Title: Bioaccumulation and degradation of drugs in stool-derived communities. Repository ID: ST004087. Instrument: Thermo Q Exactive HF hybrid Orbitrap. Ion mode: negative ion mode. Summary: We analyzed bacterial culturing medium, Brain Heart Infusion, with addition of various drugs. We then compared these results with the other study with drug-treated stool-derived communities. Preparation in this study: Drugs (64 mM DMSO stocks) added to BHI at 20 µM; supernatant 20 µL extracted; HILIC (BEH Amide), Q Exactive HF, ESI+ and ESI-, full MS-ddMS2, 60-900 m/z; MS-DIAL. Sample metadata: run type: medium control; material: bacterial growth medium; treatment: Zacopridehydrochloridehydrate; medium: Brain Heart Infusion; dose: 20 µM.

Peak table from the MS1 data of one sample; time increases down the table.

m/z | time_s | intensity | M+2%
60.793 | 122 | 3.7e5 | -
279.148 | 122 | 3.7e5 | -
458.262 | 122 | 3.3e5 | -
60.792 | 122 | 3.2e5 | -
397.209 | 122 | 3.0e5 | -
244.169 | 122 | 2.5e5 | -
306.167 | 122 | 2.2e5 | -
311.159 | 122 | 2.2e5 | -
199.181 | 122 | 1.6e5 | -
195.113 | 122 | 1.6e5 | -
406.235 | 122 | 1.5e5 | -
150.055 | 122 | 1.3e5 | -
343.096 | 122 | 3.2e5 | -
690.384 | 122 | 2.0e5 | -
418.256 | 122 | 1.7e5 | -
346.141 | 123 | 5.2e5 | -
582.315 | 123 | 4.0e5 | -
538.361 | 123 | 1.6e5 | -
503.255 | 123 | 1.4e5 | -
450.236 | 123 | 1.4e5 | -
289.104 | 123 | 1.4e5 | -
443.204 | 123 | 1.4e5 | -
340.224 | 123 | 1.3e6 | -
887.469 | 123 | 8.0e5 | 14
376.224 | 123 | 7.8e5 | -
247.039 | 123 | 4.5e5 | -
268.032 | 123 | 2.3e5 | -
399.261 | 123 | 2.3e5 | -
315.226 | 123 | 2.0e5 | -
185.092 | 123 | 1.5e5 | -
434.158 | 123 | 1.5e5 | -
558.257 | 123 | 1.3e5 | -
333.029 | 123 | 1.3e5 | -
283.120 | 123 | 1.5e6 | -
329.126 | 123 | 4.4e5 | -
212.092 | 123 | 2.9e5 | -
390.167 | 123 | 2.6e5 | -
344.097 | 123 | 2.5e5 | -
439.140 | 123 | 2.1e5 | -
187.941 | 123 | 1.6e5 | -
266.115 | 124 | 5.3e5 | -
235.120 | 124 | 4.6e5 | -
216.930 | 124 | 3.0e5 | -
496.315 | 124 | 1.6e5 | -
226.862 | 124 | 1.1e6 | -
116.071 | 124 | 8.9e5 | -
192.077 | 124 | 7.8e5 | -
144.909 | 124 | 7.4e5 | -
246.848 | 124 | 2.3e5 | -
225.865 | 124 | 1.8e5 | -
128.959 | 124 | 1.6e5 | -
143.901 | 124 | 1.4e5 | -
231.931 | 125 | 7.6e5 | -
240.099 | 125 | 4.5e5 | -
412.209 | 125 | 4.4e5 | -
295.053 | 125 | 4.0e5 | -
523.124 | 125 | 2.4e5 | -
80.964 | 125 | 2.3e5 | -
352.163 | 125 | 2.2e5 | -
125.024 | 125 | 1.6e5 | -
373.069 | 125 | 1.5e6 | 3
467.080 | 125 | 1.1e6 | -
267.092 | 125 | 9.4e5 | -
634.325 | 125 | 8.1e5 | 12
322.072 | 125 | 7.4e5 | -
165.076 | 125 | 7.0e5 | -
575.203 | 125 | 3.4e5 | -
211.082 | 125 | 3.2e5 | -
421.137 | 125 | 3.1e5 | -
332.114 | 125 | 2.1e5 | -
358.083 | 125 | 1.6e5 | -
313.098 | 125 | 1.6e5 | -
391.220 | 125 | 1.5e5 | -
297.049 | 125 | 1.5e5 | -
519.159 | 126 | 1.3e6 | 9
173.056 | 126 | 1.3e6 | -
442.217 | 126 | 3.7e5 | -
537.240 | 126 | 3.5e5 | -
143.045 | 126 | 3.3e5 | -
391.149 | 126 | 2.2e5 | -
487.187 | 126 | 1.9e5 | -
413.277 | 126 | 1.8e5 | -
145.991 | 126 | 1.8e5 | -
215.086 | 126 | 1.7e5 | -
588.308 | 126 | 1.7e5 | -
316.167 | 126 | 1.0e6 | -
509.237 | 126 | 4.7e5 | -
404.113 | 126 | 2.6e5 | -
364.201 | 126 | 2.3e5 | -
763.371 | 126 | 2.2e5 | -
191.002 | 126 | 1.6e5 | -
527.157 | 126 | 2.0e5 | -
539.268 | 126 | 1.9e5 | -
558.224 | 126 | 1.4e5 | -
441.236 | 127 | 9.8e5 | -
493.188 | 127 | 3.0e5 | -
375.121 | 127 | 2.0e5 | -
303.050 | 127 | 1.8e5 | -
498.258 | 127 | 1.7e5 | -
135.030 | 127 | 1.5e5 | -
405.224 | 127 | 1.4e6 | -
245.114 | 127 | 1.0e6 | -
68.995 | 127 | 9.8e5 | -
259.130 | 127 | 7.7e5 | -
234.101 | 127 | 6.9e5 | -
61.987 | 127 | 5.7e5 | -
100.003 | 127 | 2.9e5 | -
264.076 | 127 | 2.3e5 | -
125.035 | 127 | 1.8e5 | -
330.113 | 127 | 1.4e5 | -
89.024 | 128 | 9.0e5 | -
261.055 | 128 | 7.3e5 | -
334.118 | 128 | 5.1e5 | -
378.143 | 128 | 4.7e5 | -
671.306 | 128 | 3.0e5 | -
412.134 | 128 | 2.2e5 | -
281.126 | 128 | 2.2e5 | -
392.220 | 128 | 2.1e5 | -
361.137 | 128 | 2.0e5 | -
385.246 | 128 | 1.9e5 | -
454.232 | 128 | 1.8e5 | -
443.179 | 128 | 1.8e5 | -
264.055 | 128 | 1.6e5 | -
692.401 | 128 | 1.6e5 | -
285.157 | 128 | 1.4e5 | -
415.220 | 128 | 1.4e5 | -
139.984 | 128 | 1.2e6 | -
342.167 | 128 | 1.0e6 | -
264.088 | 128 | 4.9e5 | -
219.008 | 128 | 4.0e5 | -
358.181 | 128 | 4.0e5 | -
203.067 | 128 | 3.2e5 | -
348.193 | 128 | 2.9e5 | -
429.218 | 128 | 2.1e5 | -
440.201 | 128 | 1.7e5 | -
587.330 | 128 | 1.7e5 | -
314.184 | 129 | 1.2e6 | -
68.995 | 129 | 7.7e5 | -
295.112 | 129 | 7.7e5 | -
526.234 | 129 | 3.5e5 | -
322.131 | 129 | 3.4e5 | -
302.162 | 129 | 1.8e5 | -
317.135 | 129 | 1.7e5 | -
362.209 | 129 | 1.7e5 | -
195.113 | 129 | 1.7e5 | -
536.262 | 129 | 1.9e5 | -
344.146 | 130 | 8.1e5 | -
296.100 | 130 | 5.7e5 | -
424.184 | 130 | 5.3e5 | -
153.066 | 130 | 3.5e5 | -
428.202 | 130 | 3.2e5 | -
477.272 | 130 | 2.9e5 | -
235.111 | 130 | 2.6e5 | -
333.029 | 130 | 2.6e5 | -
603.266 | 130 | 2.4e5 | -
113.008 | 130 | 1.9e5 | -
367.162 | 130 | 1.8e5 | -
552.268 | 130 | 1.6e5 | -
535.277 | 130 | 1.5e5 | -
461.162 | 130 | 1.5e5 | -
227.082 | 130 | 1.5e5 | -
280.083 | 130 | 1.5e5 | -
222.044 | 130 | 1.4e5 | -
437.277 | 130 | 1.1e6 | -
360.195 | 130 | 6.1e5 | -
233.173 | 130 | 3.8e5 | -
522.330 | 130 | 2.5e5 | -
463.268 | 130 | 2.4e5 | -
579.352 | 130 | 2.1e5 | -
470.215 | 130 | 2.1e5 | -
399.261 | 130 | 1.6e5 | -
337.152 | 130 | 1.4e5 | -
151.060 | 131 | 5.3e5 | -
197.066 | 131 | 3.9e5 | -
343.149 | 131 | 2.3e5 | -
215.868 | 131 | 4.1e5 | -
228.088 | 131 | 3.9e5 | -
219.089 | 131 | 2.9e5 | -
205.839 | 132 | 1.5e6 | -
207.836 | 132 | 1.3e6 | -
486.203 | 132 | 4.3e5 | -
396.172 | 132 | 3.8e5 | -
412.172 | 132 | 3.7e5 | -
256.822 | 132 | 3.7e5 | -
258.819 | 132 | 3.7e5 | -
133.015 | 132 | 3.5e5 | -
302.162 | 132 | 3.2e5 | -
257.151 | 132 | 3.1e5 | -
397.246 | 132 | 2.7e5 | -
205.073 | 132 | 2.7e5 | -
419.170 | 132 | 2.5e5 | -
151.039 | 132 | 2.5e5 | -
262.072 | 132 | 2.1e5 | -
255.065 | 132 | 2.1e5 | -
261.813 | 132 | 1.9e5 | -
370.099 | 132 | 1.9e5 | -
376.152 | 132 | 1.5e6 | -
350.185 | 132 | 1.4e6 | 31
188.015 | 132 | 1.4e6 | -
259.049 | 132 | 9.1e5 | -
